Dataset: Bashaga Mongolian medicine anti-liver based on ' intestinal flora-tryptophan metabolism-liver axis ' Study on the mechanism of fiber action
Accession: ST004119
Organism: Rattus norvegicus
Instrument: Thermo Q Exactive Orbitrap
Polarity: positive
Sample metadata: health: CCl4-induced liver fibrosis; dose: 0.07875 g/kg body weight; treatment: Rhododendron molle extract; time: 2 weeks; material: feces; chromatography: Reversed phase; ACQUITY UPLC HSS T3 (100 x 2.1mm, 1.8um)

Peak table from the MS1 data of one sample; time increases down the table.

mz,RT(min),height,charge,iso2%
198.9689,1.54,2.7e5,-,-
222.1347,1.54,2.0e5,-,-
275.9930,1.54,1.9e5,-,-
188.0666,1.54,1.8e5,-,-
149.0576,1.54,1.7e5,-,-
138.5120,1.54,1.7e5,-,-
254.1135,1.54,1.6e5,-,-
293.1342,1.54,1.6e5,-,-
115.0870,1.58,1.9e6,-,-
176.0922,1.58,1.7e6,-,-
155.9746,1.58,1.7e6,-,-
166.0534,1.58,1.3e6,-,-
246.1813,1.58,1.2e6,-,-
295.0111,1.58,9.3e5,-,-
208.1180,1.58,9.2e5,-,-
185.0390,1.58,9.2e5,-,-
176.1282,1.58,9.0e5,-,-
206.1388,1.58,8.5e5,-,-
146.0813,1.58,6.8e5,-,-
421.0194,1.58,6.4e5,-,-
173.0922,1.58,6.2e5,-,-
218.1024,1.58,5.3e5,-,-
281.1359,1.58,4.6e5,-,-
325.0215,1.58,4.2e5,-,-
139.5311,1.58,3.9e5,-,-
160.9533,1.58,3.5e5,-,-
204.0978,1.58,3.4e5,-,-
120.1022,1.58,3.2e5,-,-
233.0633,1.58,3.1e5,-,-
308.1341,1.58,3.0e5,-,-
190.9639,1.58,2.7e5,-,-
236.1493,1.58,2.6e5,-,-
286.1397,1.58,2.6e5,-,-
205.1183,1.58,2.6e5,-,-
216.9795,1.58,2.5e5,-,-
220.0817,1.58,2.4e5,-,-
314.1347,1.58,2.3e5,-,-
238.1285,1.58,2.3e5,-,-
150.0764,1.58,2.2e5,-,-
150.1126,1.58,2.2e5,-,-
158.0926,1.58,2.1e5,-,-
177.0871,1.58,2.0e5,-,-
158.9967,1.58,1.9e5,-,-
128.9636,1.58,1.7e5,-,-
163.0601,1.58,1.7e5,-,-
140.0020,1.58,1.6e5,-,-
175.1079,1.61,2.2e6,-,-
186.9689,1.61,2.0e6,-,-
265.0006,1.61,2.0e6,-,-
235.0126,1.61,2.0e6,-,-
240.9561,1.61,1.9e6,-,-
222.9899,1.61,1.3e6,-,-
133.0596,1.61,1.3e6,-,-
178.0199,1.61,1.3e6,-,-
104.0711,1.61,1.2e6,-,-
170.0337,1.61,1.2e6,-,-
132.9584,1.61,1.1e6,-,-
204.9795,1.61,1.0e6,-,-
263.9929,1.61,9.9e5,-,-
355.0320,1.61,9.9e5,-,-
219.0351,1.61,8.9e5,-,-
174.0221,1.61,8.0e5,-,-
248.9895,1.61,7.3e5,-,-
144.9585,1.61,7.1e5,-,-
133.5311,1.61,6.9e5,-,-
242.9530,1.61,6.4e5,-,-
246.0060,1.61,6.3e5,-,-
174.0762,1.61,6.0e5,-,-
385.0653,1.61,5.6e5,-,-
157.0078,1.61,5.2e5,-,-
158.0813,1.61,4.7e5,-,-
254.9807,1.61,4.3e5,-,-
167.9744,1.61,4.2e5,-,-
115.0393,1.61,4.1e5,-,-
249.9772,1.61,3.4e5,-,-
203.9717,1.61,3.2e5,-,-
129.0661,1.61,2.8e5,-,-
325.0708,1.61,2.7e5,-,-
134.1178,1.61,2.7e5,-,-
185.9611,1.61,2.6e5,-,-
184.0199,1.61,2.6e5,-,-
156.9585,1.61,2.5e5,-,-
227.9953,1.61,2.5e5,-,-
267.9751,1.61,2.4e5,-,-
133.0078,1.61,2.3e5,-,-
110.9758,1.61,2.1e5,-,-
185.9849,1.61,2.1e5,-,-
164.9846,1.65,2.4e6,-,-
178.1074,1.65,1.8e6,-,-
206.9952,1.65,1.5e6,-,-
232.9744,1.65,1.0e6,-,-
216.1231,1.65,5.9e5,-,-
190.9841,1.65,4.4e5,-,-
297.1444,1.65,3.9e5,-,-
146.9741,1.65,3.8e5,-,-
115.5208,1.65,3.6e5,-,-
163.0182,1.65,3.5e5,-,-
292.1027,1.65,3.5e5,-,-
234.1336,1.65,3.5e5,-,-
188.0006,1.65,3.3e5,-,-
168.0868,1.65,3.3e5,-,-
189.0871,1.65,3.1e5,-,-
258.9792,1.65,3.0e5,-,-
402.1617,1.65,2.4e5,-,-
111.0557,1.65,1.8e5,-,-
264.1079,1.65,1.8e5,-,-
154.0839,1.68,2.0e6,-,-
225.1234,1.68,1.5e6,-,-
365.1053,1.68,1.1e6,-,-
124.5260,1.68,7.4e5,-,-
274.0920,1.68,6.8e5,-,-
260.0531,1.68,6.1e5,-,-
310.1131,1.68,4.3e5,-,-
226.0821,1.68,3.0e5,-,-
184.9534,1.68,2.5e5,-,-
360.1499,1.68,2.2e5,-,-
307.1135,1.68,2.1e5,-,-
374.1558,1.68,2.1e5,-,-
132.5121,1.68,2.0e5,-,-
161.0922,1.68,1.9e5,-,-
143.9592,1.72,1.5e6,-,-
322.0218,1.72,1.4e6,-,-
222.0973,1.72,1.3e6,-,-
443.0482,1.72,1.2e6,-,-
168.0656,1.72,1.1e6,-,-
215.9955,1.72,1.1e6,-,-
276.0165,1.72,1.1e6,-,-
144.0657,1.72,9.1e5,-,-
126.0552,1.72,7.5e5,-,-
157.0609,1.72,5.9e5,-,-
205.0820,1.72,5.4e5,-,-
397.0427,1.72,5.0e5,-,-
172.0718,1.72,4.5e5,-,-
277.0005,1.72,3.8e5,-,-
162.0762,1.72,3.7e5,-,-
127.0392,1.72,3.6e5,-,-
252.1440,1.72,3.4e5,-,-
311.9933,1.72,3.0e5,-,-
294.0271,1.72,2.7e5,-,-
303.1663,1.72,2.6e5,-,-
325.1131,1.72,2.4e5,-,-
197.9849,1.72,2.4e5,-,-
116.9664,1.72,2.3e5,-,-
185.0557,1.72,2.0e5,-,-
263.1601,1.72,1.9e5,-,-
258.1448,1.72,1.9e5,-,-
231.0976,1.72,1.7e5,-,-
148.1271,1.75,1.8e6,-,-
203.1504,1.75,1.8e6,-,-
148.1381,1.75,1.7e6,-,-
276.1189,1.75,1.5e6,-,-
114.0665,1.75,1.4e6,-,-
190.1074,1.75,1.4e6,-,-
149.1305,1.75,1.2e6,-,-
208.1543,1.75,9.7e5,-,-
320.1452,1.75,9.1e5,-,-
255.1338,1.75,8.1e5,-,-
188.0918,1.75,7.9e5,-,-
229.1296,1.75,7.2e5,-,-
123.0556,1.75,7.1e5,-,-
259.1401,1.75,6.5e5,-,-
171.0765,1.75,5.7e5,-,-
337.1064,1.75,5.6e5,-,-
233.1132,1.75,5.5e5,-,-
307.1499,1.75,5.4e5,-,-
170.0811,1.75,5.2e5,-,-
227.1138,1.75,5.1e5,-,-
301.1505,1.75,5.1e5,-,-
303.1186,1.75,4.7e5,-,-
230.1135,1.75,4.7e5,-,-
250.1286,1.75,4.6e5,-,-
269.1131,1.75,4.6e5,-,-
230.0958,1.75,4.4e5,-,-
203.1026,1.75,4.3e5,-,-
185.0921,1.75,4.1e5,-,-
142.0632,1.75,3.9e5,-,-
216.0980,1.75,3.8e5,-,-
218.1137,1.75,3.4e5,-,-
220.1180,1.75,3.3e5,-,-
155.0815,1.75,3.3e5,-,-
210.0795,1.75,3.1e5,-,-
381.1500,1.75,3.1e5,-,-
242.1135,1.75,2.9e5,-,-
118.1230,1.75,2.9e5,-,-
305.1341,1.75,2.8e5,-,-
244.0928,1.75,2.6e5,-,-
274.1032,1.75,2.6e5,-,-
252.1081,1.75,2.5e5,-,-
200.0919,1.75,2.5e5,-,-
253.1295,1.75,2.4e5,-,-
317.1453,1.75,2.4e5,-,-
143.0816,1.75,2.4e5,-,-
239.1138,1.75,2.3e5,-,-
175.1191,1.75,2.2e5,-,-
187.0714,1.75,2.1e5,-,-
213.1233,1.75,2.1e5,-,-
156.0656,1.75,2.1e5,-,-
313.1393,1.75,1.8e5,-,-
176.0918,1.79,2.4e6,-,-
140.0707,1.79,1.7e6,-,-
